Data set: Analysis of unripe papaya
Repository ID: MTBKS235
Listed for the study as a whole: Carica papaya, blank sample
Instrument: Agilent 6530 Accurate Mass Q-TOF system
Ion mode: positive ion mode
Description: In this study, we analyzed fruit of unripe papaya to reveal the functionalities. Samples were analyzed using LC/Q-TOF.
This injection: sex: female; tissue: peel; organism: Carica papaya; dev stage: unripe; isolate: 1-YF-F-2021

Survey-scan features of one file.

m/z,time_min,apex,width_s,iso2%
274.273,31.63,1.3e3,1,-
291.250,31.63,1.2e3,10,-
408.306,31.64,1.3e3,2,-
408.311,31.66,1.4e3,1,-
158.965,31.68,1.3e3,11,-
672.410,31.68,1.3e3,6,-
454.371,31.69,1.3e3,5,-
278.268,31.69,1.3e3,9,-
600.466,31.71,1.8e3,31,-
230.248,31.72,1.6e3,1,-
182.964,31.74,1.6e3,10,-
163.129,31.74,1.6e3,7,-
366.320,31.74,1.4e3,11,-
924.013,31.76,2.3e3,21,-
247.229,31.77,1.4e3,12,-
277.179,31.79,1.6e3,4,-
230.246,31.79,1.6e3,4,-
330.264,31.80,1.2e3,9,-
144.981,31.82,1.4e3,2,-
308.278,31.83,1.7e3,8,-
230.246,31.84,1.5e3,2,-
335.278,31.85,1.4e3,3,-
158.967,31.85,1.4e3,5,-
304.299,31.85,1.2e3,5,-
185.096,31.87,1.6e3,7,-
556.441,31.88,2.4e3,32,-
163.130,31.88,1.8e3,9,-
182.963,31.89,1.7e3,3,-
308.281,31.90,1.4e3,2,-
410.346,31.93,1.3e3,18,-
308.280,31.93,1.5e3,5,-
230.247,31.94,1.7e3,12,-
158.081,31.94,1.6e3,66,-
291.252,31.94,1.5e3,18,-
158.152,31.94,1.4e3,36,-
468.382,31.94,1.3e3,2,-
427.376,31.95,1.3e3,14,-
454.374,31.95,1.3e3,9,-
158.966,31.96,1.3e3,3,-
408.309,31.96,2.2e3,5,-
748.037,31.96,1.4e3,21,-
218.211,31.96,1.3e3,13,-
182.964,31.98,1.7e3,12,-
343.156,31.99,1.9e3,7,-
291.253,32.00,1.3e3,4,-
261.243,32.00,1.8e3,2,-
259.191,32.01,2.2e3,5,-
304.298,32.01,1.2e3,14,-
512.414,32.03,2.6e3,29,-
308.280,32.05,1.5e3,7,-
185.097,32.06,1.6e3,6,-
371.102,32.08,1.6e3,6,-
274.273,32.08,1.6e3,13,-
297.081,32.09,1.3e3,2,-
228.197,32.10,1.9e3,11,-
365.137,32.11,1.8e3,6,-
102.088,32.11,1.4e3,13,-
185.096,32.12,1.9e3,5,-
389.110,32.12,1.4e3,3,-
343.153,32.12,2.8e3,6,-
261.240,32.14,2.0e3,6,-
230.247,32.15,1.8e3,22,-
163.131,32.17,2.0e3,35,-
182.962,32.18,1.5e3,5,-
158.965,32.18,1.7e3,11,-
141.957,32.21,1.9e3,3,-
228.196,32.21,2.0e3,8,-
158.082,32.22,1.9e3,17,-
427.376,32.24,1.3e3,9,-
182.963,32.25,1.4e3,7,-
408.310,32.26,1.8e3,21,-
158.152,32.28,1.4e3,10,-
185.094,32.29,2.0e3,9,-
141.958,32.30,1.8e3,39,-
335.277,32.31,1.3e3,9,-
572.428,32.32,1.3e3,2,-
383.204,32.32,1.6e3,5,-
308.278,32.32,1.6e3,15,-
361.221,32.33,2.6e3,6,-
748.038,32.33,1.6e3,21,-
291.252,32.33,1.2e3,6,-
924.014,32.33,2.4e3,21,-
694.142,32.33,1.8e3,21,-
274.273,32.33,1.6e3,8,-
218.212,32.33,1.5e3,6,-
247.228,32.33,1.4e3,9,-
308.282,32.34,1.2e3,2,-
230.246,32.35,1.6e3,2,-
616.462,32.35,1.2e3,12,-
261.240,32.36,1.5e3,10,-
694.142,32.37,1.5e3,1,-
408.309,32.38,1.8e3,3,-
228.197,32.38,1.6e3,4,-
185.095,32.39,1.8e3,4,-
512.412,32.39,1.8e3,6,-
556.438,32.41,1.5e3,22,-
182.962,32.41,1.4e3,5,-
924.014,32.42,2.4e3,21,-
572.433,32.43,1.9e3,49,-
424.278,32.43,1.2e3,1,-
512.415,32.44,1.8e3,12,-
185.095,32.45,1.9e3,3,-
261.239,32.45,1.4e3,3,-
291.252,32.45,1.2e3,7,-
408.308,32.46,1.6e3,3,-
247.226,32.48,1.3e3,3,-
408.315,32.50,1.4e3,3,-
335.276,32.50,1.2e3,4,-
634.450,32.51,1.6e3,8,-
261.241,32.52,1.4e3,2,-
308.280,32.52,1.4e3,10,-
408.308,32.53,1.7e3,3,-
273.184,32.54,1.8e3,4,-
158.153,32.55,1.6e3,16,-
163.132,32.55,1.6e3,3,-
341.397,32.56,2.9e3,4,-
273.183,32.57,2.0e3,3,-
261.242,32.57,1.4e3,13,-
182.963,32.58,1.6e3,13,-
227.101,32.58,1.5e3,3,-
748.037,32.60,1.5e3,21,-
158.081,32.60,2.3e3,24,-
430.388,32.60,2.9e3,6,-
408.312,32.62,1.7e3,7,-
185.098,32.62,1.6e3,3,-
228.197,32.62,1.8e3,11,-
590.424,32.63,1.5e3,8,-
226.177,32.63,1.3e3,2,-
427.376,32.63,1.5e3,22,-
616.464,32.63,1.4e3,13,-
512.412,32.64,1.4e3,13,-
391.281,32.64,1.3e3,1,-
326.377,32.65,1.2e3,20,-
352.305,32.65,2.2e3,38,-
301.141,32.69,2.7e3,6,-
163.127,32.69,1.2e3,2,-
218.211,32.70,1.3e3,14,-
658.505,32.70,1.2e3,10,-
308.283,32.72,1.2e3,2,-
102.088,32.72,1.5e3,9,-
616.463,32.73,1.3e3,5,-
274.273,32.75,1.4e3,3,-
322.168,32.75,1.2e3,1,-
424.359,32.75,2.8e3,15,-
158.966,32.75,1.8e3,2,-
546.399,32.79,1.6e3,11,-
694.139,32.79,1.6e3,5,-
352.307,32.80,1.8e3,4,-
185.097,32.81,1.6e3,5,-
614.481,32.82,1.3e3,14,-
380.335,32.82,2.3e3,27,-
182.963,32.82,1.3e3,7,-
408.310,32.82,1.8e3,21,-
193.143,32.82,1.2e3,9,-
102.088,32.83,1.5e3,51,-
218.211,32.84,1.5e3,7,-
363.309,32.84,1.3e3,12,-
512.401,32.84,1.3e3,2,-
694.141,32.84,1.6e3,5,-
427.377,32.84,1.3e3,10,-
261.242,32.87,1.2e3,2,-
230.247,32.87,2.0e3,36,-
247.227,32.87,1.6e3,5,-
512.410,32.89,1.6e3,19,-
694.144,32.89,1.5e3,3,-
261.243,32.90,1.3e3,2,-
308.278,32.90,1.4e3,13,-
396.329,32.94,2.4e3,4,-
419.314,32.94,1.5e3,22,-
616.468,32.95,1.3e3,2,-
274.273,32.95,2.0e3,12,-
261.240,32.96,1.5e3,4,-
616.462,32.96,1.4e3,14,-
185.094,32.97,1.7e3,3,-
694.140,32.97,1.6e3,10,-
427.374,32.97,1.5e3,2,-
391.285,32.97,1.3e3,15,-
182.961,32.98,1.7e3,8,-
468.382,32.98,1.5e3,4,-
230.247,32.99,1.6e3,1,-
228.196,33.01,2.1e3,18,-
185.094,33.01,1.8e3,3,-
230.245,33.01,2.0e3,3,-
427.377,33.01,1.5e3,11,-
163.130,33.02,2.0e3,32,-
424.357,33.03,1.9e3,10,-
158.082,33.03,1.5e3,3,-
228.195,33.05,2.0e3,3,-
218.210,33.05,1.5e3,8,-
924.015,33.05,2.2e3,21,-
163.130,33.05,1.7e3,25,-
468.375,33.05,1.7e3,4,-
158.965,33.05,1.4e3,8,-
274.273,33.06,1.8e3,6,-
748.037,33.06,1.5e3,21,-
319.283,33.06,1.9e3,13,-
246.239,33.06,1.3e3,2,-
158.081,33.07,2.1e3,35,-
149.026,33.07,1.9e3,6,-
158.153,33.08,1.4e3,44,-
335.277,33.08,1.3e3,15,-
185.096,33.09,1.9e3,8,-
360.362,33.09,2.0e3,6,-
570.455,33.10,1.6e3,24,-
400.378,33.11,2.6e3,6,-
144.982,33.11,1.3e3,77,-
228.201,33.11,1.8e3,4,-
391.288,33.11,1.3e3,2,-
694.141,33.13,1.6e3,12,-
336.308,33.13,1.9e3,30,-
353.138,33.13,1.4e3,6,-
688.513,33.13,1.2e3,4,-
380.332,33.14,1.6e3,6,-
308.279,33.15,1.3e3,8,-
424.349,33.16,1.6e3,3,-
226.177,33.16,1.3e3,2,-
366.308,33.17,1.5e3,4,-
526.428,33.17,1.3e3,5,-
182.962,33.17,1.2e3,9,-
319.283,33.18,1.7e3,18,-
688.521,33.18,1.2e3,9,-
149.024,33.19,1.7e3,11,-
185.094,33.23,1.4e3,2,-
228.196,33.23,2.3e3,8,-
193.145,33.23,1.2e3,12,-
424.341,33.24,1.9e3,5,-
261.111,33.24,2.7e3,3,-
185.098,33.25,2.1e3,2,-
254.247,33.26,1.6e3,5,-
408.310,33.27,2.1e3,7,-
185.095,33.29,2.1e3,4,-
644.493,33.29,2.0e3,10,-
419.316,33.29,1.9e3,22,-
308.281,33.30,1.3e3,10,-
182.960,33.30,1.5e3,3,-
748.043,33.31,1.4e3,2,-
391.284,33.33,1.5e3,37,-
526.431,33.33,1.5e3,4,-
512.415,33.34,1.4e3,19,-
308.282,33.34,1.3e3,3,-
103.956,33.35,2.0e3,12,-
182.961,33.36,1.4e3,2,-
185.095,33.38,2.0e3,5,-
427.377,33.41,1.7e3,26,-
748.036,33.41,1.5e3,21,-
601.472,33.41,1.3e3,7,-
149.024,33.41,1.8e3,7,-
158.080,33.41,1.7e3,1,-
158.964,33.41,1.3e3,5,-
182.963,33.41,1.2e3,5,-
408.309,33.42,1.9e3,8,-
424.355,33.42,1.4e3,4,-
228.197,33.42,1.8e3,9,-
380.317,33.42,1.5e3,2,-
380.326,33.43,1.6e3,5,-
275.262,33.43,1.6e3,12,-
694.140,33.44,1.8e3,9,-
482.402,33.44,1.3e3,3,-
468.388,33.45,1.6e3,15,-
284.330,33.45,1.9e3,42,-
279.159,33.48,1.7e3,9,-
300.991,33.48,1.3e3,3,-
319.283,33.48,1.2e3,7,-
308.277,33.48,1.7e3,5,-
158.153,33.48,1.6e3,7,-
274.274,33.49,1.5e3,7,-
149.024,33.49,1.4e3,4,-
424.347,33.49,1.4e3,2,-
228.195,33.50,1.9e3,2,-
424.358,33.51,1.4e3,3,-
275.258,33.51,2.1e3,8,-
482.395,33.51,1.4e3,5,-
380.328,33.52,1.6e3,6,-
218.212,33.52,1.3e3,7,-
408.313,33.54,1.6e3,2,-
185.096,33.55,1.8e3,6,-
230.247,33.56,2.4e3,38,-
182.963,33.56,1.4e3,8,-
275.262,33.57,2.1e3,3,-
424.356,33.57,1.5e3,3,-
482.403,33.57,1.8e3,24,-
163.132,33.57,1.8e3,4,-
158.081,33.59,2.0e3,30,-
158.153,33.59,1.5e3,35,-
274.271,33.60,1.5e3,1,-
185.095,33.60,1.7e3,2,-
275.259,33.60,1.8e3,12,-
274.275,33.61,1.7e3,2,-
319.283,33.61,1.4e3,5,-
230.249,33.63,1.9e3,2,-
149.024,33.63,1.8e3,7,-
427.376,33.63,1.6e3,4,-
424.359,33.64,1.6e3,2,-
218.210,33.65,1.4e3,6,-
185.096,33.65,2.1e3,6,-
279.159,33.68,1.7e3,14,-
336.296,33.69,2.1e3,7,-
391.283,33.70,1.8e3,7,-
149.026,33.70,1.4e3,4,-
380.338,33.72,1.6e3,4,-
274.273,33.72,1.8e3,11,-
218.209,33.72,1.5e3,1,-
319.283,33.73,1.3e3,9,-
556.439,33.74,1.5e3,7,-
218.210,33.75,1.2e3,5,-
313.364,33.76,1.4e3,15,-
102.084,33.76,1.4e3,2,-
308.279,33.77,1.4e3,17,-
469.391,33.77,2.9e3,7,-
694.140,33.77,1.9e3,21,-
748.036,33.77,1.6e3,21,-
484.384,33.78,2.5e3,28,-
158.964,33.78,1.4e3,14,-
228.196,33.78,2.0e3,15,-
408.308,33.78,1.9e3,6,-
163.131,33.78,1.9e3,24,-
336.308,33.79,1.5e3,7,-
924.015,33.79,2.3e3,21,-
419.315,33.79,2.6e3,31,-
275.262,33.79,1.4e3,4,-
102.090,33.79,1.3e3,2,-
420.317,33.80,1.3e3,4,-
193.143,33.80,1.3e3,22,-
149.027,33.80,1.3e3,4,-
149.023,33.82,1.7e3,9,-
336.303,33.83,1.3e3,3,-
391.285,33.84,1.6e3,11,-
261.111,33.84,2.3e3,2,-
308.281,33.84,1.4e3,8,-
408.313,33.85,1.8e3,5,-
380.336,33.86,1.6e3,5,-
287.222,33.88,1.6e3,6,-
335.279,33.89,1.2e3,4,-
185.094,33.89,2.4e3,7,-
158.963,33.89,1.3e3,5,-
407.335,33.89,1.7e3,7,-
274.273,33.90,1.8e3,13,-
556.441,33.90,1.3e3,20,-
279.160,33.91,1.3e3,3,-
102.087,33.91,1.4e3,10,-
275.263,33.92,1.3e3,7,-
441.188,33.92,3.1e3,5,-
149.025,33.93,1.2e3,3,-
129.018,33.93,1.9e3,5,-
259.156,33.93,1.6e3,3,-
218.210,33.93,1.5e3,9,-
361.220,33.94,2.6e3,6,-
408.319,33.94,1.6e3,4,-
139.002,33.94,1.7e3,5,-
438.376,33.94,1.7e3,28,-
361.224,33.95,2.4e3,5,-
408.314,33.95,1.7e3,2,-
185.090,33.96,2.7e3,2,-
391.282,33.97,1.5e3,4,-
158.081,33.98,1.7e3,20,-
364.318,34.00,1.2e3,4,-
185.092,34.01,2.3e3,3,-
289.237,34.01,1.9e3,5,-
304.298,34.01,1.4e3,45,-
337.313,34.02,2.4e3,4,-
158.964,34.02,1.5e3,17,-
102.088,34.02,1.4e3,16,-
391.285,34.02,1.4e3,5,-
408.315,34.03,1.6e3,4,-
308.281,34.04,1.4e3,4,-
341.267,34.05,1.4e3,11,-
308.276,34.06,1.3e3,4,-
337.314,34.07,2.0e3,2,-
274.274,34.07,1.5e3,5,-
468.390,34.08,1.9e3,5,-
284.330,34.08,1.8e3,35,-
304.247,34.09,2.5e3,6,-
230.247,34.10,2.4e3,7,-
287.222,34.10,2.3e3,7,-
748.039,34.10,1.5e3,21,-
300.288,34.11,2.4e3,7,-
276.262,34.11,1.6e3,4,-
292.284,34.11,3.0e3,8,-
304.294,34.11,1.5e3,8,-
391.280,34.12,1.3e3,1,-
276.259,34.13,1.3e3,3,-
193.145,34.15,1.3e3,8,-
482.402,34.15,1.3e3,30,-
391.286,34.16,1.5e3,6,-
438.376,34.17,1.5e3,34,-
660.487,34.17,1.3e3,21,-
193.144,34.18,1.3e3,8,-
292.280,34.19,2.3e3,2,-
149.024,34.21,1.3e3,10,-
102.084,34.22,1.3e3,2,-
163.130,34.23,1.7e3,27,-
424.359,34.23,2.5e3,36,-
410.344,34.24,1.2e3,6,-
275.262,34.24,1.8e3,2,-
158.964,34.24,1.6e3,13,-
185.096,34.24,1.5e3,1,-
424.284,34.24,1.2e3,4,-
748.042,34.25,1.4e3,3,-
185.092,34.26,1.7e3,2,-
924.013,34.26,2.2e3,6,-
